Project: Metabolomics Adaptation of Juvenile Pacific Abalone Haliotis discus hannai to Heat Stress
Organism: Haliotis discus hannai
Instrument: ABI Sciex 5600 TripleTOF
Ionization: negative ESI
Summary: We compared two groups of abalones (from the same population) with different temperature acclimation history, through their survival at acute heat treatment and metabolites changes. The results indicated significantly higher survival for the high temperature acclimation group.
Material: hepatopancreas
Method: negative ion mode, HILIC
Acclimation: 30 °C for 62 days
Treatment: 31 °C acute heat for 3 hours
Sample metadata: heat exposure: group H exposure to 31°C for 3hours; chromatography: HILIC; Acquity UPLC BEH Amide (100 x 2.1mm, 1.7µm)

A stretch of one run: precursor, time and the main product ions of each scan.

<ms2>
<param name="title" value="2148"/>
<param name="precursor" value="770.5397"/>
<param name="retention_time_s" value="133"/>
<productMz>662.478 736.497 696.451 710.469 301.213 227.204 122.978 255.236 275.205 452.282 484.272 711.455 718.523 289.168</productMz>
<relInt>100 99 78 60 24 23 13 13 13 13 13 13 13 9</relInt>
</ms2>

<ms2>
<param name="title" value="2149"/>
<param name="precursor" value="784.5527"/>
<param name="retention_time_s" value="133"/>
<productMz>710.473 275.198 227.202 725.448</productMz>
<relInt>100 9 5 1</relInt>
</ms2>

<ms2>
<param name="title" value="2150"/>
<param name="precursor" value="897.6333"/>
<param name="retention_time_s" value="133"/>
<productMz>710.473 137.987 784.519 140.986 275.194 823.539 220.021 483.271 837.552 139.982 194.015 725.444 734.454 822.539</productMz>
<relInt>100 37 11 9 9 9 7 7 7 5 5 5 5 5</relInt>
</ms2>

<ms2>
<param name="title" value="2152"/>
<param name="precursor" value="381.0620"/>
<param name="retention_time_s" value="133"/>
<productMz>299.072 255.045 230.051 149.984 124.010 273.060 317.092 79.958 122.979 137.987 85.035 106.978 315.065 59.016</productMz>
<relInt>100 98 80 55 36 36 36 29 22 22 14 14 14 7</relInt>
</ms2>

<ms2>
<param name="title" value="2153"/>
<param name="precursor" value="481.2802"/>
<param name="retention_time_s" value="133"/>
<productMz>253.215 152.993 381.041 245.041 122.976 227.030 463.286 171.013 230.049</productMz>
<relInt>100 6 5 5 4 3 3 1 1</relInt>
</ms2>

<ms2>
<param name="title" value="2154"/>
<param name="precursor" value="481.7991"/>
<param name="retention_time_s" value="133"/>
<productMz>253.215 254.218 463.277 122.975 140.988 245.039 61.985 79.964 80.966 94.982 124.007 136.008 137.985 153.000</productMz>
<relInt>100 21 11 8 5 5 3 3 3 3 3 3 3 3</relInt>
</ms2>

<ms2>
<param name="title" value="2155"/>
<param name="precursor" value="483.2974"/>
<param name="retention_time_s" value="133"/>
<productMz>255.231 152.995 227.032 245.041</productMz>
<relInt>100 4 1 1</relInt>
</ms2>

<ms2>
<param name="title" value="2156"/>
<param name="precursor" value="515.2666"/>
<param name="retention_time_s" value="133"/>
<productMz>255.231 483.267 61.988 301.215 152.993</productMz>
<relInt>100 30 4 4 2</relInt>
</ms2>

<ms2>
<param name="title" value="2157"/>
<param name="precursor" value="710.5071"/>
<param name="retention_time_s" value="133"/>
<productMz>303.235 275.198 227.201 301.215 302.221 589.389 61.990 122.978 225.185 257.944 277.214 424.263 483.264 660.479</productMz>
<relInt>100 30 20 16 16 12 8 8 8 8 8 8 8 8</relInt>
</ms2>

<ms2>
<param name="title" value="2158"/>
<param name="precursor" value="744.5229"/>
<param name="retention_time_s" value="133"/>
<productMz>710.442 325.196 303.233 670.448 281.246 293.170 483.270 122.975 137.977 260.038 275.196 391.228 418.246 424.228</productMz>
<relInt>100 97 29 29 19 19 19 10 10 10 10 10 10 10</relInt>
</ms2>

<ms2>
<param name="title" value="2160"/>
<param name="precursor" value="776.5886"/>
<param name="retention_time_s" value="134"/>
<productMz>702.501 253.222 710.465 716.523 686.470 726.515 122.978 213.188 227.199 281.248 303.238 655.436 699.484 714.501</productMz>
<relInt>100 23 19 19 16 12 8 8 8 8 8 8 8 8</relInt>
</ms2>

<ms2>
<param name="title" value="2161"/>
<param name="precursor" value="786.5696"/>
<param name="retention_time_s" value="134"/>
<productMz>712.489 227.203 277.209 724.490 665.407 736.492 639.396 666.437 59.013 275.196 391.236 583.488 702.490 709.473</productMz>
<relInt>100 9 8 5 4 2 2 2 2 2 2 2 2 2</relInt>
</ms2>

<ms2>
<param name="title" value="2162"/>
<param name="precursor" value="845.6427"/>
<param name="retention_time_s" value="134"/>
<productMz>712.482 724.486 771.552 61.989 140.989 277.209 665.429 666.441 783.566 786.547 137.989 139.983 227.203 483.279</productMz>
<relInt>100 14 9 7 7 7 7 7 7 7 5 5 5 5</relInt>
</ms2>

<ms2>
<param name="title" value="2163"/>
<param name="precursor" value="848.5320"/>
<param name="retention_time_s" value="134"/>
<productMz>122.973 774.490 796.486 116.929 137.987 303.235 484.275 738.492 786.547 788.495 798.534 845.582 79.965 94.983</productMz>
<relInt>100 41 41 27 27 27 27 27 27 27 27 27 14 14</relInt>
</ms2>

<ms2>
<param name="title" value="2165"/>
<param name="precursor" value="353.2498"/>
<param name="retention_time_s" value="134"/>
<productMz>167.106 85.029 155.072 169.127 127.076 157.086 179.145 237.154 69.038 111.081 122.975 317.212 73.032 79.961</productMz>
<relInt>100 90 73 36 26 12 12 12 9 9 9 9 7 7</relInt>
</ms2>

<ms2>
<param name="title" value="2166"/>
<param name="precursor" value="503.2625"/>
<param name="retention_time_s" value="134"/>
<productMz>275.207 61.989 353.233 167.112 111.077 122.981 127.076 152.995 155.071 169.121 79.958 113.072 177.157 200.019</productMz>
<relInt>100 25 20 15 10 10 10 10 10 10 5 5 5 5</relInt>
</ms2>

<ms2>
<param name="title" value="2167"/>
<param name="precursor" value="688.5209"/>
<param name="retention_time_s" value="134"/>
<productMz>253.215 227.201 275.198 122.976 236.023 255.227 483.267 503.235 137.979 225.181 267.239 357.934 485.265 644.241</productMz>
<relInt>100 80 60 40 40 40 40 40 20 20 20 20 20 20</relInt>
</ms2>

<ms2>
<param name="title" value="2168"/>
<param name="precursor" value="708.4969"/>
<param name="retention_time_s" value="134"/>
<productMz>301.217 634.441 227.203 424.243 199.166 688.493 137.987 213.186 257.233 275.203 406.243 483.276 706.220 59.020</productMz>
<relInt>100 46 33 20 10 7 5 5 5 5 5 5 5 2</relInt>
</ms2>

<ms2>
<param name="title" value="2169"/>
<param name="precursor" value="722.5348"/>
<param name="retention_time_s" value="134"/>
<productMz>648.454 708.462 301.208 634.456 662.474 213.186 227.197 123.980 122.973 257.220 275.196 424.260 483.261 660.497</productMz>
<relInt>100 69 55 35 31 25 25 19 13 13 13 13 13 13</relInt>
</ms2>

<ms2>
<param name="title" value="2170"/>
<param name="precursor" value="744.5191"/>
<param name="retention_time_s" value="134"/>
<productMz>325.203 648.461 722.487 122.978 436.275 742.197 213.198 227.195 255.236 281.243 292.085 301.222 303.228 347.169</productMz>
<relInt>100 100 100 67 67 67 33 33 33 33 33 33 33 33</relInt>
</ms2>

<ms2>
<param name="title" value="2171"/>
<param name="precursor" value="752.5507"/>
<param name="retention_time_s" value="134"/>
<productMz>744.469 255.231 631.440 678.488 61.988 227.193 317.209 391.219 405.241 419.270 660.475 675.476 690.511 702.501</productMz>
<relInt>100 75 75 75 50 50 50 50 50 50 50 50 50 50</relInt>
</ms2>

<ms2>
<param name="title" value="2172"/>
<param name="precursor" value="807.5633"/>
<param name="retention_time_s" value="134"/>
<productMz>122.979 733.521 752.586 137.984 277.207 301.205 302.228 354.198 405.212 483.270 605.430 631.450 660.443 678.529</productMz>
<relInt>100 100 100 50 50 50 50 50 50 50 50 50 50 50</relInt>
</ms2>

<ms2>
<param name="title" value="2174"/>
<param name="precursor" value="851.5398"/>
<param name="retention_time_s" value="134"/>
<productMz>137.987 750.551 122.979 662.474 140.986 173.005 767.532 777.492 824.555 59.015 96.963 124.007 148.045 366.985</productMz>
<relInt>100 100 75 75 50 50 50 50 50 25 25 25 25 25</relInt>
</ms2>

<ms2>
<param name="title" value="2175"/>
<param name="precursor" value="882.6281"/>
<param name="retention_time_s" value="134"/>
<productMz>808.529 122.975 205.027 137.987 430.162 483.273 822.502 851.506 113.001 141.018 151.079 255.234 442.198 469.243</productMz>
<relInt>100 35 27 18 18 18 18 18 9 9 9 9 9 9</relInt>
</ms2>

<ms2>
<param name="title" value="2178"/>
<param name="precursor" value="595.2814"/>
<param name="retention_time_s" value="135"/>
<productMz>483.276 595.283 137.992 140.986 122.979 350.137 80.966 142.982 448.226 515.231 530.977 563.239 78.956 79.957</productMz>
<relInt>100 77 62 62 46 46 31 31 31 31 31 31 15 15</relInt>
</ms2>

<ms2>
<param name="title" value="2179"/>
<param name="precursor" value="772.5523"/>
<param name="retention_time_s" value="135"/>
<productMz>698.477 325.198 662.478 712.504 277.216 122.976 722.514 137.984 213.184 227.201 249.179 293.177 446.289 464.309</productMz>
<relInt>100 85 28 23 21 15 11 7 7 7 7 7 7 7</relInt>
</ms2>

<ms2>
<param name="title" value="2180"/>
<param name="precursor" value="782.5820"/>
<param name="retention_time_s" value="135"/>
<productMz>772.513 708.425 579.449 301.213 698.496 722.430 303.228 321.247 325.201 483.252 577.408 712.497 720.543 122.981</productMz>
<relInt>100 50 33 25 25 25 17 17 17 17 17 17 17 8</relInt>
</ms2>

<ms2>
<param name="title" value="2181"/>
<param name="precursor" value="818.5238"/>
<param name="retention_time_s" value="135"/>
<productMz>744.539 140.986 756.550 697.471 766.525 768.553 698.496 281.239 255.229 279.232 741.528 758.511 759.514 122.979</productMz>
<relInt>100 20 17 17 15 11 8 7 7 5 5 5 5 4</relInt>
</ms2>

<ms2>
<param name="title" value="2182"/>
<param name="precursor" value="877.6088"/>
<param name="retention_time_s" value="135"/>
<productMz>137.985 744.523 122.979 688.485 483.267 756.535 803.530 818.445 825.548 827.577 61.989 123.974 173.009 174.057</productMz>
<relInt>100 97 72 72 58 58 58 43 43 43 29 29 29 29</relInt>
</ms2>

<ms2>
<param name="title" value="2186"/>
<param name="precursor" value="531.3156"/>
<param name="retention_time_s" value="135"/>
<productMz>303.236 78.918 353.233 155.071 335.298 111.081 122.979 61.989 127.072 152.999 161.044 167.112 169.120 179.149</productMz>
<relInt>100 30 19 9 9 7 7 4 4 4 4 4 4 4</relInt>
</ms2>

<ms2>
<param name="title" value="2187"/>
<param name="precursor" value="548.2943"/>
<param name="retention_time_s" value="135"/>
<productMz>303.231 61.987 137.989 335.288 468.291 94.983 531.275 79.957 122.979 152.999 255.209 259.237 288.177 353.223</productMz>
<relInt>100 75 75 75 75 50 50 25 25 25 25 25 25 25</relInt>
</ms2>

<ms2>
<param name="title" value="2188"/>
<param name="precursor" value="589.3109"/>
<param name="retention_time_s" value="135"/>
<productMz>513.195 485.188 122.973 545.212 136.895 137.987 443.189 135.974 453.200 527.234 557.192 61.990 74.995 80.966</productMz>
<relInt>100 19 19 16 9 9 9 6 6 6 6 3 3 3</relInt>
</ms2>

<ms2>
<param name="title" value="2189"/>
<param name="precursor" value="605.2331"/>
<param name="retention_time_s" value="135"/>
<productMz>122.978 485.197 513.182 605.236 227.201 255.229 483.273 501.172 517.211 533.220 543.216 561.210 79.962 119.979</productMz>
<relInt>100 100 75 75 50 50 50 50 50 50 50 50 25 25</relInt>
</ms2>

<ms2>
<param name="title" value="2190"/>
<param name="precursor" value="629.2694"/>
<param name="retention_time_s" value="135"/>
<productMz>483.264 122.973 255.232 137.984 451.245 547.285 605.212 79.960 94.980 152.992 177.002 298.956 302.216 433.181</productMz>
<relInt>100 60 19 14 10 10 10 5 5 5 5 5 5 5</relInt>
</ms2>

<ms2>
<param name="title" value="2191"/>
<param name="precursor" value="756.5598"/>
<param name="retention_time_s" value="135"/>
<productMz>337.241 122.979 483.280 629.270 79.957 255.218 303.221 484.219 485.271 553.374 617.258 629.404 662.474 680.199</productMz>
<relInt>100 50 50 50 25 25 25 25 25 25 25 25 25 25</relInt>
</ms2>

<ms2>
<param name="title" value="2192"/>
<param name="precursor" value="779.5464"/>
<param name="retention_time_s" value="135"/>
<productMz>705.537 756.512 137.987 483.273 658.469 122.984 295.035 301.213 305.221 317.212 337.244 479.306 697.386 704.522</productMz>
<relInt>100 60 40 40 40 20 20 20 20 20 20 20 20 20</relInt>
</ms2>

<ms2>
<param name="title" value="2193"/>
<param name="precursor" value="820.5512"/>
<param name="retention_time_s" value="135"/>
<productMz>758.573 699.499 746.561 775.523 281.246 303.221 673.476 728.532 770.487 779.516 61.992 80.968 116.931 122.975</productMz>
<relInt>100 80 80 60 40 40 40 40 40 40 20 20 20 20</relInt>
</ms2>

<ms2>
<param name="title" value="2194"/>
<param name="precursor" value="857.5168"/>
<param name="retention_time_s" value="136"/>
<productMz>783.531 483.267 857.529 122.978 782.524 137.987 728.506 807.538 820.324 820.553 61.990 166.016 710.480 738.477</productMz>
<relInt>100 66 59 29 19 15 15 15 15 15 10 10 10 10</relInt>
</ms2>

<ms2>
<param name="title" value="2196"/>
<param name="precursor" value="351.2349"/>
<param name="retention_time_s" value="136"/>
<productMz>167.108 85.030 235.139 122.979 155.069 59.013 127.082 57.035 97.069 111.078 43.018 69.036 121.096 177.127</productMz>
<relInt>100 38 16 10 10 8 8 7 7 7 5 5 5 5</relInt>
</ms2>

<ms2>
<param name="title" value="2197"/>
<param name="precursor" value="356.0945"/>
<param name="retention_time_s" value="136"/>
<productMz>200.067 124.004 167.108 106.980 122.979 137.989 180.019 315.188 351.213 61.989 79.955 80.962 83.050 85.028</productMz>
<relInt>100 75 75 50 50 50 50 50 50 25 25 25 25 25</relInt>
</ms2>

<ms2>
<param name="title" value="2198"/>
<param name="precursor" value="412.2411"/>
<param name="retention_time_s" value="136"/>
<productMz>227.114 61.987 113.033 122.976 124.007 140.984 152.070 234.035 242.039 273.057 298.169 380.194 59.017 79.955</productMz>
<relInt>100 67 67 67 67 67 67 67 67 67 67 67 33 33</relInt>
</ms2>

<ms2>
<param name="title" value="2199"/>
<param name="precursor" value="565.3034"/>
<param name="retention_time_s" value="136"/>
<productMz>483.264 255.231 547.229 112.956 122.976 227.030 137.984 152.993 492.255 61.989 308.979 420.232 449.274 493.228</productMz>
<relInt>100 20 18 6 6 6 5 5 5 3 3 3 3 3</relInt>
</ms2>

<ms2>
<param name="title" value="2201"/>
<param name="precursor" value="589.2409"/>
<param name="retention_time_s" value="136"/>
<productMz>513.195 485.194 122.976 545.205 581.243 486.197 527.237 79.956 137.987 313.108 443.203 453.212 515.206 529.200</productMz>
<relInt>100 29 22 14 14 10 10 7 7 7 7 7 7 7</relInt>
</ms2>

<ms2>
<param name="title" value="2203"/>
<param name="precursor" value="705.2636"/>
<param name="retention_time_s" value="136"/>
<productMz>122.978 79.960 94.982 220.031 661.306 137.985 221.021 301.200 372.186 483.282 484.247 507.224 523.253 581.186</productMz>
<relInt>100 22 22 22 22 11 11 11 11 11 11 11 11 11</relInt>
</ms2>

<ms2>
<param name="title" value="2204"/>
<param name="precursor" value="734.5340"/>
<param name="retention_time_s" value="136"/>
<productMz>660.457 225.187 531.446 122.979 199.166 227.195 282.026 301.217 452.279 137.989 168.027 282.229 406.781 483.285</productMz>
<relInt>100 12 12 8 8 8 8 8 8 4 4 4 4 4</relInt>
</ms2>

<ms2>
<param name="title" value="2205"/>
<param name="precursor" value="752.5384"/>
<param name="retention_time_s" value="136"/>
<productMz>660.454 122.971 405.238 631.436 678.510 213.190 227.197 255.236 391.236 419.258 734.450 137.977 317.204 331.257</productMz>
<relInt>100 75 75 75 75 50 50 50 50 50 50 25 25 25</relInt>
</ms2>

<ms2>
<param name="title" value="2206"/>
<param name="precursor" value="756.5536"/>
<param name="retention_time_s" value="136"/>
<productMz>752.497 337.246 122.973 137.980 483.282 79.957 152.995 227.201 275.163 279.232 293.179 301.212 304.102 436.175</productMz>
<relInt>100 75 50 50 50 25 25 25 25 25 25 25 25 25</relInt>
</ms2>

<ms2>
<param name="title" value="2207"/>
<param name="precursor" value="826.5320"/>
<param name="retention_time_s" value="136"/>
<productMz>752.478 756.515 303.230 705.481 61.988 122.979 255.234 483.289 679.455 706.463 764.545 765.521 766.524 794.492</productMz>
<relInt>100 33 20 20 13 13 13 13 13 13 13 13 13 13</relInt>
</ms2>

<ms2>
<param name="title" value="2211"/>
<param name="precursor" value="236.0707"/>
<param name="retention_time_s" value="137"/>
<productMz>152.003 79.956 80.964 106.978 124.008 110.060 136.010 83.014 55.019 100.038 138.098 150.020 162.019 177.088</productMz>
<relInt>100 97 85 69 55 18 18 14 9 9 9 9 9 9</relInt>
</ms2>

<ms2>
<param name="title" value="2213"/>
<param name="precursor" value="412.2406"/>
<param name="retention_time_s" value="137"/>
<productMz>122.971 298.169 59.014 96.961 113.072 124.005 137.984 140.978 166.014 222.161 227.112 266.140 42.003 61.991</productMz>
<relInt>100 100 67 67 67 67 67 67 67 67 67 67 33 33</relInt>
</ms2>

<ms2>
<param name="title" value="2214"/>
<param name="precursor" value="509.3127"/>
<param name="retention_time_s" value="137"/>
<productMz>281.250 122.973 152.993 137.987 227.032 255.229 245.041 59.016 119.979 171.004 253.036 451.326 473.257</productMz>
<relInt>100 10 9 3 3 3 2 1 1 1 1 1 1</relInt>
</ms2>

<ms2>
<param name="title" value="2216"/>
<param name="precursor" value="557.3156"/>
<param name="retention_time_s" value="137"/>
<productMz>329.243 303.230 531.268 122.976 152.995 483.279 137.984 227.030 255.234 285.254 301.220 353.228 78.918 116.929</productMz>
<relInt>100 21 18 14 11 9 6 6 6 6 6 6 3 3</relInt>
</ms2>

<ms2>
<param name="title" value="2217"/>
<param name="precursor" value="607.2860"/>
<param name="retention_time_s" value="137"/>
<productMz>122.975 79.957 94.980 329.248 483.261 137.982 153.982 557.268 589.219</productMz>
<relInt>100 4 4 4 3 2 2 2 2</relInt>
</ms2>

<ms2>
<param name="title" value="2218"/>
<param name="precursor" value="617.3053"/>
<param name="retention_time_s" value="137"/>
<productMz>152.992 122.976 541.177 313.036 457.235 227.199 303.228 513.192 572.259 171.011 527.243 554.250 573.211 78.958</productMz>
<relInt>100 89 77 51 51 41 41 41 41 31 31 31 31 20</relInt>
</ms2>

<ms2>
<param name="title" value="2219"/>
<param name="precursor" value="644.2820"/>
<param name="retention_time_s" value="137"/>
<productMz>483.264 137.985 617.285 255.238 122.976 152.999 303.226 313.969 80.969 93.972 192.030 205.029 227.032 227.216</productMz>
<relInt>100 96 27 18 9 9 9 9 5 5 5 5 5 5</relInt>
</ms2>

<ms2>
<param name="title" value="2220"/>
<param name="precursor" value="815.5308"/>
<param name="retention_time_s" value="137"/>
<productMz>137.985 741.524 644.255 483.279 122.973 765.536 61.990 79.957 80.964 255.229 277.214 351.247 668.419 694.464</productMz>
<relInt>100 40 21 10 8 8 5 5 5 5 5 5 5 5</relInt>
</ms2>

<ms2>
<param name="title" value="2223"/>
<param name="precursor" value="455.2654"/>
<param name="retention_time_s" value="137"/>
<productMz>227.201 122.976 153.000 197.114 137.985 153.129 383.164 59.015 61.988 96.963 116.923 123.997 171.007 209.035</productMz>
<relInt>100 16 10 10 6 6 6 3 3 3 3 3 3 3</relInt>
</ms2>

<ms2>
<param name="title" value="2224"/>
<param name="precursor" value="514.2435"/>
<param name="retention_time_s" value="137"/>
<productMz>61.989 452.329 137.987</productMz>
<relInt>100 6 4</relInt>
</ms2>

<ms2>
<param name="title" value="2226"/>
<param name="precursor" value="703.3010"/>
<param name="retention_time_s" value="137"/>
<productMz>659.280 122.971 483.276 503.234 547.229 137.984 197.031 351.216 534.216 541.229 596.270 61.984 155.020 167.014</productMz>
<relInt>100 31 23 23 23 15 15 15 15 15 15 8 8 8</relInt>
</ms2>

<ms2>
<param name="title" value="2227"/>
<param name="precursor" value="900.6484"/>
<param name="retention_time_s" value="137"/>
<productMz>826.549 122.976 137.985 483.273 703.209 722.494 753.472 755.495 808.516 822.522 825.528 850.538 864.517 119.978</productMz>
<relInt>100 17 12 12 12 12 12 12 12 12 12 12 12 6</relInt>
</ms2>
